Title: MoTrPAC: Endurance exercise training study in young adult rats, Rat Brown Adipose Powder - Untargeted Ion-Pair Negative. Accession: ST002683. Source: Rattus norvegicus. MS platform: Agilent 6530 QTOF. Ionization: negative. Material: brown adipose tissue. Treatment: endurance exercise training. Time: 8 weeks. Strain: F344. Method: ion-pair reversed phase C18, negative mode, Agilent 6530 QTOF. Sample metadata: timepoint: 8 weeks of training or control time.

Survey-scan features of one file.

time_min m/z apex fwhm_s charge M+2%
13.39 515.017 4.3e3 48 - -
13.39 635.029 4.2e3 21 - -
13.39 805.048 3.8e3 36 1 -
13.39 821.051 3.4e3 37 1 -
13.39 477.014 3.0e3 15 - -
13.39 760.043 2.6e3 19 - -
13.39 608.034 2.5e3 53 - -
13.39 568.021 2.3e3 12 - -
13.39 479.013 2.2e3 21 - -
13.40 615.029 5.7e3 42 1 -
13.40 681.031 5.6e3 35 - -
13.40 659.033 5.1e3 54 1 -
13.40 629.030 5.0e3 51 - -
13.40 735.042 4.4e3 51 - -
13.40 585.024 3.7e3 26 - -
13.40 557.020 3.7e3 24 - -
13.40 543.020 3.6e3 30 - -
13.40 801.051 3.6e3 32 - -
13.40 495.009 3.2e3 23 - -
13.40 521.019 3.2e3 33 - -
13.40 766.052 2.9e3 13 - -
13.40 845.061 2.6e3 29 - -
13.40 861.059 2.5e3 47 - -
13.40 471.013 2.2e3 10 - -
13.40 879.061 2.2e3 23 - -
13.40 620.033 2.2e3 18 - -
13.42 665.037 6.3e3 22 1 63
13.42 677.032 5.2e3 54 - -
13.42 645.029 5.2e3 53 - -
13.42 555.015 5.0e3 39 - -
13.42 757.042 4.4e3 50 - -
13.42 593.028 4.2e3 53 - -
13.42 717.041 4.1e3 42 1 -
13.42 827.047 3.7e3 34 - -
13.42 485.011 3.6e3 26 - -
13.42 819.053 3.4e3 38 - -
13.42 839.054 2.9e3 49 - -
13.42 499.015 2.9e3 39 - -
13.42 829.050 2.9e3 28 - -
13.42 869.060 2.7e3 51 - -
13.42 853.056 2.7e3 45 - -
13.42 696.042 2.5e3 5 - -
13.42 720.049 2.4e3 24 - -
13.42 552.021 2.4e3 26 - -
13.44 631.024 5.8e3 46 - -
13.44 611.026 5.2e3 30 - -
13.44 721.041 5.2e3 46 - -
13.44 649.025 5.2e3 43 - -
13.44 579.027 5.0e3 36 - -
13.44 739.041 4.9e3 50 - -
13.44 699.041 4.7e3 14 - -
13.44 595.028 4.3e3 42 - -
13.44 621.034 4.2e3 30 1 -
13.44 533.018 4.1e3 14 1 -
13.44 571.021 4.1e3 38 - -
13.44 449.151 3.9e3 4 - -
13.44 545.012 3.7e3 28 - -
13.44 799.058 3.5e3 7 - -
13.44 483.008 3.1e3 20 - -
13.44 513.015 3.1e3 13 - -
13.44 495.021 3.1e3 38 - -
13.44 851.055 2.6e3 53 - -
13.44 497.011 2.6e3 18 - -
13.44 859.054 2.2e3 36 - -
13.45 619.025 7.1e3 41 - -
13.45 651.030 6.4e3 43 1 -
13.45 669.025 5.8e3 29 - -
13.45 661.033 5.2e3 48 - -
13.45 583.027 5.1e3 46 - -
13.45 627.030 4.9e3 56 - -
13.45 458.240 4.8e3 6 - -
13.45 567.016 4.3e3 38 - -
13.45 563.022 4.0e3 20 - -
13.45 523.010 3.9e3 43 - -
13.45 599.262 3.3e3 4 - -
13.45 670.040 3.1e3 42 - -
13.45 614.035 3.0e3 14 - -
13.45 684.048 2.9e3 12 - -
13.45 503.015 2.9e3 48 - -
13.45 477.009 2.8e3 17 - -
13.45 827.061 2.8e3 22 - -
13.45 550.017 2.4e3 33 - -
13.45 778.044 2.4e3 13 - -
13.45 566.030 2.3e3 26 - -
13.47 892.213 6.2e3 7 1 -
13.47 637.024 6.2e3 48 1 -
13.47 643.033 5.9e3 43 1 -
13.47 743.042 5.1e3 28 - -
13.47 679.035 5.1e3 47 1 -
13.47 703.040 4.8e3 51 - -
13.47 581.025 4.7e3 41 - -
13.47 623.022 4.7e3 32 - -
13.47 737.042 4.6e3 45 - -
13.47 785.047 4.5e3 46 - -
13.47 541.010 4.3e3 30 - -
13.47 555.353 4.0e3 5 - -
13.47 589.024 3.9e3 49 1 -
13.47 646.033 3.2e3 50 - -
13.47 501.014 3.1e3 18 - -
13.47 674.045 3.0e3 24 - -
